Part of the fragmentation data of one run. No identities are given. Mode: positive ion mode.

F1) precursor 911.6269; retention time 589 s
911.6227 ... 9999
911.7744 ... 438
911.8484 ... 403

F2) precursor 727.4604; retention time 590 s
727.4566 ... 9999

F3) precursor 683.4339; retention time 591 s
683.4307 ... 9999

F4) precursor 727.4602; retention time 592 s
727.4568 ... 9999

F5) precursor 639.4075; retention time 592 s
639.4055 ... 9999

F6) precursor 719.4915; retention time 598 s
719.4883 ... 9999
677.4401 ... 57

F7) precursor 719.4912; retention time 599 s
719.4882 ... 9999

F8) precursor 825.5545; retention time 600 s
825.5508 ... 9999
825.7442 ... 325
825.6893 ... 292

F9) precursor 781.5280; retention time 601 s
781.5248 ... 9999

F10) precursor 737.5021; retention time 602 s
737.4983 ... 9999

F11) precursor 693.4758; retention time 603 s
693.4720 ... 9999

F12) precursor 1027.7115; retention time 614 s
1027.7064 ... 9999
1027.8905 ... 509
1027.9746 ... 437

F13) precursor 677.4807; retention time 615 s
677.4778 ... 9999

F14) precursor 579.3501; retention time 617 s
579.3475 ... 9999
578.4217 ... 101

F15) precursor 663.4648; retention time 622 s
663.4621 ... 9999

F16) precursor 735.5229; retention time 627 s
735.5193 ... 9999

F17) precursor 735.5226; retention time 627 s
735.5196 ... 9999

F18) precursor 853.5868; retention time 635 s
853.5819 ... 9999
853.7868 ... 333
853.7215 ... 326

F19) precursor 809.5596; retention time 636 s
809.5558 ... 9999
809.7444 ... 265

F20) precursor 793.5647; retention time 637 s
793.5615 ... 9999
793.7446 ... 324

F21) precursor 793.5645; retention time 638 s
793.5609 ... 9999
793.7442 ... 371
793.6853 ... 353

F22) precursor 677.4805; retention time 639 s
677.4781 ... 9999

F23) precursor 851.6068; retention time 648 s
851.6030 ... 9999
851.8071 ... 381
851.7418 ... 361

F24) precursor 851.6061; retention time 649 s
851.6027 ... 9999
851.7396 ... 499
851.8065 ... 391

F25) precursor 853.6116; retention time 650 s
851.6033 ... 9999
853.6091 ... 7615

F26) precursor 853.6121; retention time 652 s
851.6024 ... 9999
853.6083 ... 9832

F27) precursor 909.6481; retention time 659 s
909.6444 ... 9999
909.7963 ... 487
909.8700 ... 408

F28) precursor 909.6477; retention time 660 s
909.6442 ... 9999
909.7968 ... 418
909.8690 ... 343

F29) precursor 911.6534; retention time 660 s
909.6453 ... 9999
911.6513 ... 7827

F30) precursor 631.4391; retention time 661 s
631.4364 ... 9999

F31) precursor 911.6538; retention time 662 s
909.6443 ... 9999
911.6503 ... 9704
909.7968 ... 482

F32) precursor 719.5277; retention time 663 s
719.5258 ... 9999

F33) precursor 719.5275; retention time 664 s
719.5254 ... 9999

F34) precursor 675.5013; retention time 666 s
675.4988 ... 9999

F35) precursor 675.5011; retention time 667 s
675.4984 ... 9999

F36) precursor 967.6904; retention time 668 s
967.6857 ... 9999
967.8521 ... 457
967.9318 ... 432

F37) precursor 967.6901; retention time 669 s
967.6862 ... 9999
967.9321 ... 368
967.8580 ... 345

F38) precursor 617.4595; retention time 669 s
617.4567 ... 9999
615.4415 ... 150

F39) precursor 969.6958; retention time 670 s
967.6860 ... 9999
969.6918 ... 6908
967.8508 ... 483
967.9321 ... 461

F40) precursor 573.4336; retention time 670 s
573.4314 ... 9999
573.5430 ... 311
573.5076 ... 289

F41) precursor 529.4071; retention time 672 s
529.4052 ... 9999
528.3933 ... 1600

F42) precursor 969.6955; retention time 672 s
967.6855 ... 9999
969.6910 ... 7138

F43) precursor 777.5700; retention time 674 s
777.5667 ... 9999
777.6896 ... 305
777.7430 ... 293

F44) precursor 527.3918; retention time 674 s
527.3896 ... 9999

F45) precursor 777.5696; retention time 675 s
777.5665 ... 9999
777.6899 ... 384
777.7429 ... 315

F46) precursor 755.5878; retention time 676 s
649.7064 ... 9999
413.6803 ... 9871
705.7952 ... 9436
482.7861 ... 9422
144.9940 ... 9214
338.8772 ... 9204
707.2065 ... 9199
654.1366 ... 8760
149.0138 ... 8528
432.4712 ... 8296
180.1694 ... 8168
116.1503 ... 8069
71.9782 ... 7793
67.8970 ... 7521

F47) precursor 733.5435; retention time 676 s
733.5413 ... 9999
733.7035 ... 319
733.6567 ... 314

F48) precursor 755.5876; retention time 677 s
623.9697 ... 9999
427.7656 ... 7640
122.9998 ... 7338
477.2221 ... 7206
164.0278 ... 7017
447.4788 ... 6784
184.7796 ... 6748
185.0869 ... 6699
410.2894 ... 6495
243.2106 ... 6491
73.0579 ... 6426
373.9481 ... 6366
414.2266 ... 6298
312.2372 ... 6253

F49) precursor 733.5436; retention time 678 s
733.5405 ... 9999
733.7029 ... 298
733.6562 ... 288

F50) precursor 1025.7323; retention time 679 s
1025.7281 ... 9999
1025.9960 ... 368
1025.9148 ... 359

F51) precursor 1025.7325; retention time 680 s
1025.7283 ... 9999
1025.9091 ... 458
1025.9960 ... 426

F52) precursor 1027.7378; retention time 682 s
1025.7281 ... 9999
1027.7338 ... 6576

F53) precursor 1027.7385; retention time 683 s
1025.7283 ... 9999
1027.7335 ... 6577

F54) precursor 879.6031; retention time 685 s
799.6400 ... 9999
469.3487 ... 8920
73.0566 ... 1100
417.4513 ... 1071
397.4263 ... 1050
182.0674 ... 1047
145.8125 ... 1035
575.6400 ... 1001
487.3357 ... 985
229.0527 ... 980
245.2687 ... 933
689.0999 ... 923
93.9188 ... 893
65.0548 ... 891

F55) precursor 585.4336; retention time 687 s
585.4312 ... 9999
584.4453 ... 175

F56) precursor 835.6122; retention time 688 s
835.6072 ... 9999
835.8024 ... 356
834.5678 ... 353

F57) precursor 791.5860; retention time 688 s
791.5827 ... 9999
531.3664 ... 113
652.3461 ... 88
143.8575 ... 82
471.0182 ... 79
503.2697 ... 78
499.7395 ... 73
186.1385 ... 72
527.0218 ... 72
640.6470 ... 69
307.3148 ... 69
375.2089 ... 68
257.0467 ... 67
209.8014 ... 62

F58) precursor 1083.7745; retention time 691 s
1083.7695 ... 9999
531.3630 ... 57

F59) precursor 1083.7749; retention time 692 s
1083.7694 ... 9999
1084.0573 ... 442
1083.9690 ... 425

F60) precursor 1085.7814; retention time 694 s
1083.7699 ... 9999
1085.7756 ... 7372
1083.9684 ... 501
1084.0580 ... 434

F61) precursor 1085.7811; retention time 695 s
1083.7689 ... 9999
1085.7748 ... 6789

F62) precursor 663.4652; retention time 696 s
663.4631 ... 9999

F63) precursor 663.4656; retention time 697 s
663.4631 ... 9999

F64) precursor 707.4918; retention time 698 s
707.4885 ... 9999

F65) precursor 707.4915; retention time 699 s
707.4892 ... 9999
707.5940 ... 362
707.6436 ... 348

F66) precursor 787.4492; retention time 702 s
517.3690 ... 9999
693.9179 ... 8495
668.9046 ... 8388
670.0741 ... 7251
429.3178 ... 7106
685.5016 ... 7003
436.1307 ... 6954
572.2579 ... 6728
186.1238 ... 6549
714.9266 ... 6328
213.1646 ... 6160
483.9852 ... 6156
634.3224 ... 6125
146.1907 ... 5950

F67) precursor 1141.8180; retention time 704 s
1141.8109 ... 9999
1142.0255 ... 513
1142.1254 ... 436

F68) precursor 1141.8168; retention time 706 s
1141.8114 ... 9999
531.3776 ... 81
1123.0383 ... 69
732.1153 ... 52

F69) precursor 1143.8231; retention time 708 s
1141.8109 ... 9999
1143.8173 ... 7483
1142.0258 ... 494
1142.1262 ... 411

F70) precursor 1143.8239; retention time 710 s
1141.8120 ... 9999
1143.8186 ... 8580
1142.0271 ... 436

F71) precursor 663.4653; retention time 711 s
663.4610 ... 9999
246.8263 ... 917
191.2126 ... 685
142.0519 ... 682
457.3846 ... 633
288.9667 ... 627
119.8823 ... 616
464.7605 ... 616

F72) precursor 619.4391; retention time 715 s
619.4369 ... 9999

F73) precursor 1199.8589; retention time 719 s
1199.8524 ... 9999
206.4848 ... 117
836.0399 ... 103

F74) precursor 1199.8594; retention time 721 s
1199.8528 ... 9999
780.7475 ... 106
63.8945 ... 79

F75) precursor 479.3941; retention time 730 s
479.4005 ... 9999
173.1803 ... 5729
180.9622 ... 5729
300.1611 ... 5432
385.8458 ... 5363
280.7507 ... 5210
189.9929 ... 5066
88.1254 ... 5029
405.2202 ... 5004
139.0384 ... 4960
114.8544 ... 4863
277.1148 ... 4742

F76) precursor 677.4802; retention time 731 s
677.4785 ... 9999
677.6219 ... 304
677.5759 ... 299

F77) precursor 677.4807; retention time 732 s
677.4780 ... 9999
677.6212 ... 296

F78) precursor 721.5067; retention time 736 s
721.5042 ... 9999
721.6628 ... 309

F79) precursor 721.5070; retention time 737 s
721.5038 ... 9999

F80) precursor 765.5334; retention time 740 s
765.5302 ... 9999
765.7036 ... 291

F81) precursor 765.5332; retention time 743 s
765.5294 ... 9999
765.6483 ... 369
765.7028 ... 343

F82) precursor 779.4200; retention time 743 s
633.4177 ... 9999
545.3798 ... 7106
294.0406 ... 6433
722.3486 ... 6278
117.0897 ... 6190
197.8221 ... 6155
136.8864 ... 6152
423.9686 ... 5880
186.1386 ... 5761
397.3712 ... 5732
227.1735 ... 5676
319.8565 ... 5295
202.7910 ... 4947

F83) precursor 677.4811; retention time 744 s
677.4780 ... 9999
677.5766 ... 296
677.6212 ... 287

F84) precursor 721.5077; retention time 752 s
721.5046 ... 9999
427.2804 ... 153
508.1866 ... 99
600.6067 ... 84
367.7189 ... 83
385.2896 ... 81
692.4408 ... 81
439.7141 ... 79
228.1216 ... 78
333.2369 ... 76
618.5273 ... 75
156.0682 ... 75
535.7361 ... 74
110.0621 ... 74

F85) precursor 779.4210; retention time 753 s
777.5466 ... 9999
196.0155 ... 5665
299.1794 ... 5111
123.0286 ... 3746
272.9999 ... 3606
564.9731 ... 3494
311.9439 ... 3466
93.8583 ... 3411
575.8311 ... 3411
369.7003 ... 3386
101.0033 ... 3221
81.9642 ... 2995

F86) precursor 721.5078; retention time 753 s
721.5044 ... 9999
427.2796 ... 66
319.2219 ... 64
464.0194 ... 53

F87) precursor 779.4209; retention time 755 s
777.5454 ... 9999
659.4596 ... 9760
660.4656 ... 9754
633.4525 ... 6638
595.2167 ... 5608
545.3792 ... 5431
441.9026 ... 4287
655.6902 ... 4058
575.4009 ... 4014
429.3130 ... 3881
203.8613 ... 3847
197.8354 ... 3829
230.8510 ... 3787
588.7349 ... 3616

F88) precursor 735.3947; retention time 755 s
735.3848 ... 9999
534.1285 ... 490
272.8050 ... 478
713.9143 ... 477
609.9897 ... 474
384.6837 ... 450
588.1494 ... 434
220.8828 ... 432
331.7445 ... 419
177.8719 ... 417
216.8335 ... 414
91.0977 ... 403
104.9884 ... 400

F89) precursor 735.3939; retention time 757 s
545.3644 ... 9999
615.4351 ... 9993
155.1761 ... 9367
439.9294 ... 9293
360.7410 ... 7495
88.9642 ... 6943
260.8751 ... 6744
521.6240 ... 6687
696.3077 ... 6232
190.1725 ... 6015
322.7392 ... 5998
489.4951 ... 5850
181.1181 ... 5813
124.8994 ... 5702

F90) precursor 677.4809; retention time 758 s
677.4787 ... 9999
308.0835 ... 50

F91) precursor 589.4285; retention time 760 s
589.4265 ... 9999

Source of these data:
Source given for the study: environmental samples
MS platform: LTQ Orbitrap Elite
This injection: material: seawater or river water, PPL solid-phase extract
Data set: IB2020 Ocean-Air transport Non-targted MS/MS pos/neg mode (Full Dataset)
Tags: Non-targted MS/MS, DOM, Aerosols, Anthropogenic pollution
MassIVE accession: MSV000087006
